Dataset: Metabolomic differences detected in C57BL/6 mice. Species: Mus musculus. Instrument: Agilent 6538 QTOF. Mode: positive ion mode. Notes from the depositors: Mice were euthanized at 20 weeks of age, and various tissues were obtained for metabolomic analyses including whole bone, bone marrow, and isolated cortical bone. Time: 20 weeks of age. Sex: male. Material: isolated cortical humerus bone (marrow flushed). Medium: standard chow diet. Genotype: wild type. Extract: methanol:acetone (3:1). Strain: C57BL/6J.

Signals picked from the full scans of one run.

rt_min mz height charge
23.68 844.771 1.2e3 -
23.70 104.958 4.2e3 -
23.70 116.102 2.9e3 -
23.70 169.168 2.0e3 -
23.70 490.861 1.9e3 -
23.70 870.768 1.9e3 -
23.70 392.930 1.3e3 -
23.70 188.136 1.1e3 -
23.70 172.089 1.0e3 -
23.73 174.125 1.4e3 -
23.73 355.279 1.1e3 -
23.75 438.187 1.6e3 -
23.75 502.923 1.4e3 -
23.75 800.848 1.4e3 -
23.75 641.825 1.2e3 -
23.75 570.911 1.1e3 -
23.77 379.913 2.1e3 -
23.80 104.954 3.9e3 -
23.80 240.171 1.5e3 -
23.80 761.829 1.4e3 -
23.80 168.151 1.3e3 -
23.82 305.148 4.5e3 -
23.82 404.905 4.1e3 -
23.82 394.876 1.6e3 -
23.82 215.139 1.6e3 -
23.82 693.843 1.5e3 -
23.82 777.799 1.3e3 -
23.82 1127.765 1.1e3 -
23.84 298.022 3.2e3 -
23.84 213.139 2.1e3 -
23.84 678.892 1.4e3 -
23.86 106.952 2.2e3 -
23.86 626.838 1.9e3 -
23.86 126.124 1.3e3 -
23.86 1382.714 1.1e3 -
23.86 975.811 1.1e3 -
23.89 231.058 2.2e3 -
23.89 144.133 1.4e3 -
23.91 269.991 2.3e3 -
23.93 860.750 1.1e3 -
